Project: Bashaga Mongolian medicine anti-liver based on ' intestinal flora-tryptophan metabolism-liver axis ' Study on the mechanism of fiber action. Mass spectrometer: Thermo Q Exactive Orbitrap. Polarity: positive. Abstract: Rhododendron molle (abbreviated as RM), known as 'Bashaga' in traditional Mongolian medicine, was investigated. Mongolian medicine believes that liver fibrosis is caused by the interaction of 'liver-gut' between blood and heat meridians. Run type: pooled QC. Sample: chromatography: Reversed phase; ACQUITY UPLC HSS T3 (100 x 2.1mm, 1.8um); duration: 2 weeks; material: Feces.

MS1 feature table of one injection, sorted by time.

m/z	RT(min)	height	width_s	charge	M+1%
281.1175	4.33	1.7e6	7	-	-
437.3018	4.33	1.6e6	9	1	28
383.3273	4.33	1.5e6	9	-	-
285.6646	4.33	1.1e6	9	-	-
293.6507	4.33	9.2e5	9	-	-
260.2586	4.33	8.6e5	9	-	-
471.3109	4.33	7.7e5	24	1	27
277.1438	4.33	7.7e5	9	-	-
429.1183	4.33	7.6e5	9	-	-
443.3162	4.33	7.1e5	18	1	28
489.3213	4.33	6.7e5	31	-	-
294.6510	4.33	4.3e5	9	-	-
651.2412	4.33	3.4e5	7	-	-
257.2267	4.33	3.2e5	13	-	-
289.2163	4.33	3.1e5	11	-	-
410.4109	4.33	2.7e5	11	-	-
136.0759	4.33	2.5e5	22	-	-
442.2804	4.33	2.4e5	33	-	-
470.2754	4.33	2.2e5	9	-	-
359.1495	4.33	1.9e5	9	-	-
329.2115	4.33	1.5e5	24	-	-
354.2641	4.33	1.5e5	28	-	-
593.3327	4.33	1.4e5	24	-	-
250.1123	4.37	2.2e6	9	-	-
209.0811	4.37	5.1e5	11	-	-
141.0912	4.37	1.3e5	37	-	-
177.0549	4.40	1.3e6	11	-	-
230.2481	4.40	7.8e5	9	-	-
261.1488	4.44	2.3e6	11	1	19
362.3267	4.44	1.0e6	9	-	-
275.1280	4.44	8.8e5	7	-	-
151.0757	4.44	5.2e5	13	-	-
403.3533	4.44	5.0e5	9	-	-
253.2164	4.44	4.7e5	9	-	-
290.2692	4.44	3.9e5	9	-	-
403.2845	4.44	1.9e5	31	-	-
412.3293	4.44	1.5e5	11	-	-
116.0711	4.44	1.4e5	124	-	-
185.1539	4.48	2.1e6	7	-	-
326.1052	4.48	1.9e6	9	-	-
209.1539	4.48	1.6e6	11	-	-
149.1328	4.48	1.4e6	11	-	-
316.2849	4.48	1.0e6	9	-	-
227.1644	4.48	6.6e5	9	-	-
411.3588	4.48	5.0e5	15	-	-
136.0218	4.48	4.3e5	29	-	-
186.2220	4.48	1.5e5	13	-	-
347.2584	4.51	2.0e6	9	-	-
315.2533	4.51	1.7e6	9	1	21
358.1686	4.51	1.5e6	9	-	-
333.2638	4.51	1.3e6	11	1	23
355.2956	4.51	1.3e6	9	-	-
373.3064	4.51	9.1e5	9	-	-
255.2110	4.51	6.9e5	9	-	-
303.1707	4.51	6.6e5	9	-	-
325.2740	4.51	5.7e5	11	-	-
367.1318	4.51	4.7e5	9	-	-
353.2315	4.51	4.4e5	11	-	-
311.2368	4.51	4.3e5	9	-	-
193.1226	4.51	4.0e5	11	-	-
469.3319	4.51	3.8e5	11	1	49
261.2217	4.51	3.6e5	13	-	-
383.2772	4.51	3.4e5	11	-	-
363.2535	4.51	3.4e5	9	-	-
387.1830	4.51	3.3e5	9	-	-
231.1593	4.51	3.2e5	9	-	-
421.3072	4.51	3.1e5	13	-	-
213.1487	4.51	2.8e5	11	-	-
243.1382	4.51	2.6e5	9	-	-
123.1172	4.51	2.2e5	13	-	-
557.1656	4.51	1.9e5	13	-	-
313.2374	4.51	1.8e5	11	-	-
201.2356	4.51	1.4e5	18	-	-
595.3493	4.55	2.3e6	11	1	34
457.3317	4.55	1.6e6	11	1	33
480.3151	4.55	1.3e6	11	1	26
259.0968	4.55	1.2e6	9	-	-
271.1155	4.55	1.2e6	9	-	-
349.3219	4.55	8.3e5	7	-	-
277.2165	4.55	7.9e5	13	1	22
258.2431	4.55	7.4e5	9	-	-
441.3369	4.55	6.9e5	20	1	38
272.2586	4.55	6.7e5	9	-	-
447.2571	4.55	6.3e5	9	-	-
323.1838	4.55	5.3e5	9	-	-
123.0407	4.55	5.2e5	18	-	-
289.2530	4.55	5.2e5	9	-	-
307.2634	4.55	4.8e5	15	-	-
265.1802	4.55	4.6e5	9	-	-
363.2170	4.55	4.2e5	11	-	-
293.2842	4.55	4.2e5	11	-	-
459.3481	4.55	4.2e5	15	1	42
475.3429	4.55	4.2e5	11	-	-
425.2745	4.55	3.8e5	11	-	-
197.0813	4.55	3.8e5	7	-	-
478.3383	4.55	3.5e5	11	-	-
237.1852	4.55	3.5e5	9	-	-
411.3262	4.55	3.3e5	15	-	-
354.2496	4.55	3.0e5	11	-	-
377.2321	4.55	2.9e5	11	-	-
